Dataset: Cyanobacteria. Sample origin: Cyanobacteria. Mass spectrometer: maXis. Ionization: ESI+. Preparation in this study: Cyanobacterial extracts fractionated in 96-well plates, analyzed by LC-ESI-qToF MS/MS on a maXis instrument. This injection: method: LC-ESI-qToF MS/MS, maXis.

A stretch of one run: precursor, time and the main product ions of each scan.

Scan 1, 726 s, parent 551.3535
108.0797 9
122.0939 11
169.1040 7
177.1615 7
182.1096 7
185.0815 7
201.1593 9
265.9753 7
269.2311 7
271.1461 7
282.3132 14
311.1957 8
346.0100 7
349.2384 8
406.2220 7
464.5310 17
471.4948 8
481.2619 25
492.5468 19
493.5563 12
504.2453 10
520.5673 7
534.5831 7
548.3120 8
548.3842 16
548.5649 12
549.5929 9
551.3528 100

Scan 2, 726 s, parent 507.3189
103.9770 24
188.0801 20
211.2262 22
226.9499 21
240.2655 28
254.2823 100
256.2659 22
258.2754 43
282.3160 69
283.3255 32
284.3011 21
286.3051 51
296.3285 32
304.9793 21
311.1992 22
381.1996 25
383.2034 21
399.8132 21
417.2429 25
437.2360 42
438.2323 25
441.2979 37
442.3016 53
476.3084 22
492.5500 82
504.5106 59
505.2457 20
505.3393 21

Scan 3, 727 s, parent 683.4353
158.9656 5
226.9485 10
254.9391 4
269.1133 4
287.1476 4
294.9330 5
329.1893 4
362.9239 4
379.9102 4
483.2701 5
495.2530 5
525.3687 4
564.6047 4
585.2677 4
597.3426 4
613.3363 5
614.3560 5
617.5667 4
623.3124 4
625.7446 4
635.3501 4
650.4284 4
650.4640 5
654.7195 4
680.4468 8
681.4139 9
681.5416 6
683.4355 100

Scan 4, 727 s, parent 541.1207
132.9844 10
137.1035 9
142.0767 9
226.9478 14
239.0975 10
240.2221 10
265.9588 23
268.9762 13
270.0446 9
270.9796 17
281.0581 9
282.3172 15
287.1442 9
309.9923 10
315.2992 11
331.1820 12
342.0192 10
417.0311 12
446.3918 12
455.2406 9
522.1483 10
537.6029 16
538.5798 11
538.6165 12
539.2778 10
539.3154 34
539.4409 11
541.1189 100

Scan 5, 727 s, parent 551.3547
129.9879 8
130.1627 8
157.0934 7
161.1353 7
197.9756 7
226.2580 9
226.9519 7
247.0815 12
254.2850 12
257.2610 8
265.1902 7
281.9439 8
282.3191 7
317.1502 9
348.9889 8
416.3039 8
432.3788 8
481.2606 24
482.2627 11
483.2604 10
492.5518 17
493.5450 10
503.2639 17
534.5643 9
536.4249 8
548.8499 8
549.3796 8
551.3527 100

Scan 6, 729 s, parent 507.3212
165.0239 9
165.0443 12
226.9469 15
243.1366 12
254.2824 45
255.2283 9
255.2886 20
256.2591 15
256.2981 23
279.1136 9
282.3174 45
286.3130 17
296.3290 9
302.9957 9
304.9736 9
311.9506 9
426.1643 10
437.2352 14
438.1461 9
442.2986 9
492.5447 49
493.5512 10
496.2986 9
504.5145 15
504.8191 15
505.3266 9
505.4551 15
507.3237 100

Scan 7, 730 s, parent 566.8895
98.1017 19
129.9876 28
151.1097 18
158.9654 92
173.0790 20
226.9522 88
227.9557 18
252.8808 19
265.9643 40
282.3161 23
283.3257 18
294.9418 61
362.9242 100
363.9331 38
430.9102 92
431.9153 24
466.5417 17
497.2924 17
498.9169 20
508.3289 17
530.3092 17
530.8799 18
552.5582 18
563.8718 21
564.3699 22
564.6122 22
565.3370 31
565.3702 40

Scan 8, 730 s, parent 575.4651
221.9930 7
227.0867 9
245.0864 7
255.2347 7
283.2576 8
284.2880 8
287.1543 7
300.9794 7
335.2108 8
347.1656 7
349.1004 9
363.1581 8
365.2662 7
405.1112 7
434.3260 8
437.1469 7
438.1461 7
508.2481 8
511.3759 7
529.4914 9
534.5503 7
541.3730 9
568.9354 7
570.7502 7
572.5702 12
573.3350 13
573.8403 9
575.4631 100

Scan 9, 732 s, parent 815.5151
158.1953 9
188.0525 8
191.0887 8
226.9482 15
227.9543 9
246.1531 9
265.9607 9
270.9774 8
291.1953 9
296.1818 10
321.8673 8
333.9438 8
377.0950 8
430.9123 8
445.1603 9
456.3493 8
500.3371 8
503.3154 9
534.5778 8
536.1066 9
541.8870 10
576.4702 9
611.3550 8
660.5018 9
702.8736 8
796.8523 8
813.5397 10
815.5106 100

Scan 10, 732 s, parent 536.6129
69.0629 8
119.0785 8
133.1042 8
135.1181 8
145.1006 12
147.0732 8
158.9670 7
193.1080 7
197.1360 7
199.1478 8
207.1098 7
213.2469 7
221.9662 7
249.2635 9
265.9593 15
281.0521 11
284.2971 11
284.3288 8
296.3308 8
401.9355 13
444.3723 26
445.3750 13
454.3575 7
471.7885 7
533.4467 8
533.5518 8
534.5646 8
536.6097 100

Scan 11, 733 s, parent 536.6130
122.1054 8
144.0961 10
178.1719 8
180.1378 9
185.1286 11
191.1794 9
213.1654 8
226.9490 10
265.9612 25
269.2186 8
284.3399 8
293.2261 8
425.1251 9
441.3636 9
444.3735 17
453.7857 7
458.9547 7
471.7950 9
492.5532 21
494.5307 9
503.1048 9
507.3103 7
518.5565 10
520.7570 8
533.4440 9
534.3361 15
534.6042 11
536.6104 100

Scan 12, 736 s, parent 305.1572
254.9170 3
260.8939 3
303.0992 6
303.1406 5
305.1571 100

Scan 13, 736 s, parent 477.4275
135.0014 3
135.1576 3
158.9650 3
188.9900 3
209.0364 3
223.2255 3
226.9520 3
229.0858 3
232.9730 3
238.9099 3
241.0991 3
242.1943 3
252.0209 3
273.1772 2
273.9508 3
287.1309 3
301.1799 3
320.8757 3
395.2733 2
413.2357 3
419.2901 3
440.3196 4
441.2598 3
446.2112 3
447.2460 3
474.5029 3
475.2802 5
477.4283 100

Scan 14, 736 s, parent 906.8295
158.9658 19
226.9507 100
227.9564 19
228.9585 10
282.9709 10
294.9351 15
299.1385 12
362.9255 43
373.2673 9
385.1186 9
420.8932 9
423.1624 10
423.8875 10
430.9117 19
472.9218 10
498.9059 16
566.8922 26
600.8064 9
661.2974 15
702.8697 20
769.4785 10
770.8425 30
771.8545 11
838.8239 12
902.5718 15
903.5614 38
904.5698 19
904.7429 9

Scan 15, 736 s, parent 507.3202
125.0615 12
156.9837 12
189.0995 12
226.2539 12
226.9490 12
240.2691 11
254.2845 54
256.3012 11
258.2782 27
270.3173 12
282.3170 82
284.2952 21
286.3191 13
304.9774 17
325.1933 12
329.6699 13
435.1977 12
437.2357 32
438.2426 30
441.3017 27
459.2136 19
459.2867 13
470.1731 12
492.5452 28
493.5537 18
504.3230 12
505.3149 22
507.3248 100

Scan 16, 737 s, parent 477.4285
135.0046 1
158.9646 1
175.1033 1
226.9514 2
242.9283 1
251.2467 1
255.0212 1
262.1131 1
293.0998 1
300.9788 1
340.1256 1
341.2056 1
345.2764 1
356.1859 1
364.8624 1
409.1898 1
425.0345 1
431.2860 1
440.6987 1
441.2678 1
459.2745 1
460.2856 1
460.4949 1
474.2633 1
474.3076 1
475.3008 2
475.3354 2
477.4264 100

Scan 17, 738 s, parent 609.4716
151.9648 1
175.0484 1
246.1469 1
251.1652 1
256.7952 1
265.9719 2
272.9863 1
282.2781 1
282.3132 2
284.3417 1
322.3461 1
337.1450 1
381.2542 1
409.2890 1
436.4773 1
477.4293 1
515.8956 1
518.3079 1
521.5768 1
549.8481 1
573.3398 1
576.9293 1
586.6311 1
600.9866 1
606.6396 1
606.9000 1
607.3531 1
609.4690 100

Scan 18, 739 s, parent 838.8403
158.9627 13
197.1113 7
217.1241 7
226.9508 100
247.2066 7
356.1416 7
362.9237 17
363.9294 6
397.9010 7
408.8856 6
428.9259 6
430.9117 23
466.5371 6
494.5744 7
498.8975 8
566.8892 34
567.8868 7
568.8922 6
587.4605 6
634.8735 9
638.7157 6
702.8656 40
703.8661 8
770.8622 18
771.4886 7
772.4797 6
772.5287 7
793.5222 7

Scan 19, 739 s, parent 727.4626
187.0359 6
199.1198 7
209.0363 7
215.0878 10
218.9227 7
226.9473 27
311.2586 9
359.2055 9
375.9212 9
415.1595 8
422.8143 7
430.9140 9
436.2320 6
436.9181 6
469.8104 7
501.3484 7
537.2411 6
544.7543 6
558.0597 7
577.5700 8
657.3674 8
685.4336 41
686.4384 32
719.3104 7
724.4025 8
724.4564 10
725.4738 6
727.4614 100

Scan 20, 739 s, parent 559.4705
105.0043 8
185.1273 7
219.9162 8
226.9458 12
230.9390 7
254.8629 14
284.9596 8
287.1510 10
294.9467 9
297.0800 7
301.2108 7
328.8427 7
336.1736 8
341.1879 8
358.9641 8
362.9277 8
369.2941 7
393.2132 11
441.1927 8
461.2777 7
482.2511 7
482.5352 8
515.3190 8
556.4479 9
557.2983 9
557.3328 23
557.4579 11
559.4686 100

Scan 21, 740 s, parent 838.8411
90.9776 6
153.0314 7
173.0756 6
175.0404 6
226.9501 100
228.9530 9
292.2355 7
292.9593 6
294.9363 10
298.9799 7
362.9244 24
409.2034 8
430.9090 7
498.9064 9
511.8799 9
537.9224 8
559.4816 6
565.9579 7
566.8822 30
568.8907 6
583.2614 6
634.8680 12
635.8716 7
702.8638 29
771.4827 7
772.5032 13
772.8809 6
781.8054 6

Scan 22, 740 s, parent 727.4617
226.9531 8
227.9513 8
235.1622 9
253.1847 8
289.1103 8
292.2423 9
300.9640 9
311.2620 9
320.8640 8
336.9256 8
364.9390 9
392.2044 9
433.3848 8
434.3466 11
470.9153 8
481.2637 9
527.0988 9
544.7587 9
555.8707 9
655.3611 8
657.3663 11
683.4391 10
685.4223 56
686.4394 13
687.4330 9
707.5247 8
725.4426 14
727.4573 100

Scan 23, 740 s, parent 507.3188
111.0418 11
217.1035 9
226.9548 23
254.2827 32
258.2757 9
259.1158 10
282.3168 31
284.2975 16
286.3093 14
296.3257 9
380.4378 10
408.4830 9
437.2372 29
439.1632 10
443.1135 9
459.2920 10
488.4597 9
492.5555 39
493.5468 15
494.2700 13
504.4325 20
505.1523 11
505.3187 17
505.3516 14
505.4412 17
505.5150 12
507.3148 95
507.3219 100

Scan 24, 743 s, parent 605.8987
129.9879 27
158.9616 39
200.9467 28
226.9529 33
227.2007 26
255.2283 42
265.9598 100
282.3146 26
284.2846 34
284.8218 24
320.3303 24
333.1588 31
362.9246 25
369.2826 26
383.1368 26
401.9359 41
402.9288 27
436.4933 27
473.1076 30
492.5680 26
493.3192 27
520.5799 64
536.5769 27
574.3601 25
603.3817 35
603.4628 28
603.5460 28
603.5948 30

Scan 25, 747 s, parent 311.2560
158.9627 9
174.9355 17
226.9484 9
254.7363 10
270.2775 8
309.1241 14
309.2042 9
311.2560 100

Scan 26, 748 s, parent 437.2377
151.0246 3
167.0145 2
184.8898 3
206.1607 2
221.0754 3
226.9556 3
228.9569 3
240.2629 3
252.8835 3
255.9483 2
279.1645 3
301.2187 4
321.8613 2
353.1293 3
406.2154 3
409.2169 3
416.2889 4
434.2065 3
434.2949 6
435.1324 2
435.2225 2
435.2956 3
437.2376 100

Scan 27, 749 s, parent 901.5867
158.9646 17
226.9508 100
301.1772 8
354.9006 15
362.9253 27
430.9146 17
466.5270 13
482.5380 16
494.5594 9
498.9067 11
549.2537 10
560.2876 8
563.2925 10
566.8867 17
575.2693 8
588.0752 9
596.2310 8
622.2794 13
623.2891 34
624.2949 12
634.8719 10
661.3184 12
702.8516 14
702.8973 8
770.8428 19
839.6589 8
899.6362 10
901.5784 23

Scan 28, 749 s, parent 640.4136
122.0971 40
125.0574 22
136.1083 21
158.9657 23
226.9511 17
227.9551 19
265.9628 19
311.2912 17
333.9487 17
357.1500 19
362.9319 28
366.9697 17
392.1428 18
473.2824 21
515.8837 18
517.2996 19
520.5685 22
522.6094 19
528.5364 20
534.6027 19
569.3119 53
571.3372 20
600.5495 19
610.3636 22
636.6671 20
636.9283 27
637.4092 20
640.4083 100

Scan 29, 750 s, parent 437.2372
158.9637 4
171.0639 3
184.8823 6
188.9875 3
226.9485 2
232.0932 3
232.9855 4
311.0731 3
351.1084 3
369.8802 3
395.9548 3
434.2522 4
434.2875 2
435.2938 4
437.2352 100

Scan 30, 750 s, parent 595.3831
129.9881 8
175.0619 10
226.9526 13
232.9065 8
243.9385 9
244.2090 8
254.2828 8
271.1943 8
325.0682 9
340.2957 8
362.9262 11
430.2096 8
461.0376 8
493.1169 9
509.2755 12
525.2874 40
526.2778 8
530.5117 12
538.5797 8
563.3580 8
566.9160 9
592.3488 8
592.3924 8
593.1725 9
593.5116 48
593.6379 11
593.6768 9
595.3773 100

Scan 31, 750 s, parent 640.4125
108.0818 9
122.0926 10
130.1561 8
136.1112 15
158.9655 19
192.1775 9
226.9499 18
264.1966 8
265.9626 9
283.2760 9
301.1734 9
339.0266 8
437.8763 9
472.9008 8
489.9178 8
500.9039 11
511.3319 11
512.5658 10
569.2594 8
569.3262 16
570.3112 8
573.3458 10
591.3223 8
610.5988 8
613.8441 8
636.6562 8
638.5509 16
640.4117 100

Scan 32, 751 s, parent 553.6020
104.0522 8
156.9515 7
179.1434 9
186.1799 7
191.0314 8
226.9476 7
236.9025 7
245.2458 8
256.2696 6
282.2820 6
297.2796 7
309.2730 7
368.3817 7
420.8954 8
429.1988 7
483.7480 7
492.5453 25
493.5590 14
495.5773 8
508.5452 100
509.5488 56
510.5481 14
537.9020 8
550.6221 13
551.3515 46
551.4649 6
551.6304 14
551.8145 6

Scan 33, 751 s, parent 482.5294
100.1211 4
158.9621 4
226.2545 7
226.9436 3
240.2628 4
243.9388 4
245.1152 4
254.2905 10
255.2856 6
257.2682 4
258.2814 4
259.1006 4
274.0932 3
277.2159 4
278.8952 4
284.2923 3
297.3280 4
301.0149 4
303.1423 4
391.1940 3
402.9362 4
409.4585 3
441.2996 5
442.3112 3
465.5209 6
479.2764 4
480.5532 5
482.5285 100
